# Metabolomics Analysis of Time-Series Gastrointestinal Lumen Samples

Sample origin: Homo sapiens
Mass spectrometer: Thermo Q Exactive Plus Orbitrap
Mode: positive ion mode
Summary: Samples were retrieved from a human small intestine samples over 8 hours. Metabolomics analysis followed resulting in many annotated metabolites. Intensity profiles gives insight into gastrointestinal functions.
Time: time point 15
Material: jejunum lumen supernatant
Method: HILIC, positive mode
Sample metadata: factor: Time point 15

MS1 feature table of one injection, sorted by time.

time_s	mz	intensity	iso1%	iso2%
61	205.0864	1.6e6	12	-
61	289.2743	1.2e6	19	-
61	285.0434	8.3e5	-	-
61	278.1603	7.6e5	-	-
61	265.1044	3.9e5	-	-
61	459.4165	3.4e5	-	-
61	201.1124	2.8e5	-	-
61	306.0648	2.8e5	-	-
62	380.1170	9.7e5	25	-
62	313.1189	7.7e5	-	-
62	350.3272	7.0e5	18	-
62	248.1498	5.8e5	-	-
62	326.2697	5.4e5	-	-
62	366.3738	4.8e5	-	-
62	340.3585	4.8e5	-	-
62	275.2586	4.6e5	-	-
62	277.1289	4.2e5	-	-
62	300.1601	3.3e5	20	-
62	171.1018	2.9e5	-	-
62	329.1502	2.8e5	-	-
62	234.1339	2.6e5	-	-
62	289.2168	2.4e5	-	-
62	254.2121	1.8e6	15	-
62	723.6622	1.0e6	39	-
62	193.1591	8.9e5	-	-
62	256.2277	7.2e5	-	-
62	91.0543	7.1e5	-	-
62	272.2227	6.4e5	-	-
62	261.2429	6.4e5	-	-
62	227.1646	6.3e5	-	-
62	128.1072	5.9e5	-	-
62	123.1170	5.6e5	-	-
62	278.2696	5.5e5	-	-
62	84.5837	5.1e5	-	-
62	131.0858	4.8e5	-	-
62	233.0120	3.9e5	-	-
62	216.1963	3.9e5	-	-
62	84.5853	3.1e5	-	-
62	111.0807	3.1e5	-	-
62	240.1963	3.0e5	-	-
62	245.1753	3.0e5	-	-
62	105.0701	2.8e5	-	-
62	285.2177	2.6e5	-	-
62	61.0465	2.4e5	-	-
63	408.3092	2.0e6	23	-
63	163.1484	1.8e6	13	-
63	77.0388	1.5e6	-	-
63	95.0857	1.4e6	-	-
63	170.1543	1.3e6	-	-
63	181.1590	1.2e6	-	-
63	81.0700	1.2e6	-	-
63	107.0705	1.1e6	-	-
63	292.2853	1.1e6	20	-
63	211.1698	1.0e6	-	-
63	114.0916	9.8e5	-	-
63	771.6475	8.7e5	-	-
63	417.3694	8.3e5	11	-
63	368.3166	8.2e5	27	-
63	192.1513	7.9e5	-	-
63	109.1014	7.3e5	-	-
63	310.3111	7.1e5	-	-
63	214.1805	6.7e5	-	-
63	107.0857	6.4e5	-	-
63	242.1755	6.3e5	-	-
63	93.0701	5.5e5	-	-
63	175.1486	5.2e5	-	-
63	214.0318	5.0e5	-	-
63	89.0598	4.6e5	-	-
63	199.1934	4.5e5	-	-
63	121.1014	4.5e5	-	-
63	149.1328	4.3e5	-	-
63	312.3267	4.2e5	-	-
63	444.3810	4.1e5	-	-
63	233.1903	4.0e5	-	-
63	227.1783	3.8e5	-	-
63	430.3643	3.8e5	-	-
63	79.0544	3.5e5	-	-
63	97.0650	3.4e5	-	-
63	398.3275	3.3e5	-	-
63	147.1171	3.3e5	-	-
63	249.2064	2.9e5	-	-
63	227.1281	2.7e5	-	-
63	315.0982	2.6e5	-	-
63	230.1755	2.4e5	-	-
63	184.1702	2.4e5	-	-
63	284.2954	2.3e6	15	-
63	584.2642	2.0e6	-	-
63	200.1649	1.6e6	12	-
63	198.1493	1.6e6	-	-
63	587.2871	1.6e6	32	13
63	529.2093	1.3e6	38	-
63	352.3218	1.0e6	27	-
63	192.1388	1.0e6	8	-
63	233.2117	8.8e5	-	-
63	403.3539	8.7e5	32	-
63	216.1599	8.1e5	-	-
63	336.3117	6.9e5	-	-
63	212.2015	6.4e5	-	-
63	299.1397	6.2e5	-	-
63	288.2541	4.9e5	-	-
63	135.1171	4.6e5	-	-
63	214.1499	4.5e5	-	-
63	343.2599	4.4e5	-	-
63	322.2958	4.3e5	-	-
63	95.0493	4.1e5	-	-
63	212.1652	3.9e5	-	-
63	340.3216	3.5e5	-	-
63	250.2384	3.2e5	-	-
63	181.1227	3.0e5	-	-
63	167.1071	2.6e5	-	-
63	163.1121	2.4e5	-	-
63	202.1442	2.4e5	-	-
64	256.2640	2.1e6	17	-
64	399.3954	1.5e6	28	-
64	340.2490	1.2e6	17	-
64	172.1335	1.1e6	-	-
64	305.2117	7.6e5	-	-
64	294.2647	7.1e5	-	-
64	239.1284	5.8e5	-	-
64	297.1240	5.6e5	18	-
64	163.0757	5.6e5	-	-
64	188.1284	5.6e5	-	-
64	611.2873	5.1e5	-	-
64	323.2224	4.1e5	-	-
64	153.0913	3.1e5	-	-
64	306.1917	3.0e5	-	-
64	186.1492	2.5e5	-	-
64	357.1450	2.4e5	-	-
64	332.2802	2.3e6	22	-
64	375.3225	1.8e6	-	-
64	458.3484	1.4e6	29	-
64	191.1798	1.2e6	-	-
64	368.2802	9.2e5	-	-
64	170.1178	8.1e5	-	-
64	326.3059	7.7e5	-	-
64	424.1512	7.7e5	27	-
64	352.3067	6.9e5	-	-
64	297.2430	5.9e5	22	-
64	277.2380	3.6e5	-	-
64	371.3639	3.4e5	-	-
64	358.1326	2.9e5	-	-
65	360.3116	6.6e5	-	-
65	101.0599	3.8e5	-	-
65	390.3139	3.3e5	-	-
65	179.0641	3.2e5	-	-
65	469.2092	3.1e5	-	-
65	342.3011	2.4e5	-	-
65	298.2747	2.4e6	23	-
65	343.3326	1.8e6	-	-
65	274.1443	1.3e6	14	-
65	136.0219	1.3e6	-	-
65	280.2641	1.1e6	-	-
65	376.3066	1.0e6	-	-
65	295.2275	5.9e5	-	-
65	235.1546	5.0e5	-	-
65	325.2381	4.4e5	-	-
65	221.1389	2.9e5	-	-
65	340.2852	2.7e5	-	-
65	293.2117	2.7e5	-	-
66	74.0966	2.3e6	-	-
66	285.1239	1.4e6	16	-
66	422.3747	9.5e5	-	-
66	502.3747	6.7e5	31	-
66	333.1452	5.8e5	-	-
66	415.3900	4.3e5	29	-
66	200.2013	3.7e5	-	-
66	217.1626	3.0e5	-	-
66	270.2432	2.8e5	-	-
67	224.1861	1.1e6	10	-
67	257.2229	1.1e6	-	-
67	256.2277	9.2e5	-	-
67	180.1023	7.8e5	-	-
67	131.1069	5.4e5	-	-
67	252.2176	5.0e5	-	-
67	124.0872	4.7e5	-	-
67	73.0649	4.6e5	-	-
67	301.2855	3.1e5	-	-
67	629.2256	1.5e6	36	8
67	214.1462	5.3e5	7	-
67	138.0552	4.4e5	-	-
67	149.0600	3.5e5	-	-
67	172.1699	3.4e5	-	-
67	240.1810	2.7e5	-	-
68	212.0204	1.8e6	9	10
68	244.1913	1.6e6	11	-
68	242.2119	5.9e5	-	-
68	225.1964	4.3e5	-	-
68	180.1598	3.5e5	-	-
68	289.2493	3.3e5	-	-
68	243.2072	3.3e5	-	-
68	205.0978	3.1e5	-	-
68	254.2123	2.7e5	-	-
68	460.2705	2.6e5	-	-
68	193.1592	5.7e5	-	-
68	211.1699	5.7e5	-	-
68	250.1785	5.6e5	-	-
68	175.1486	3.3e5	-	-
68	661.2517	2.6e5	49	-
68	236.1500	2.6e5	-	-
68	113.0599	4.6e5	-	-
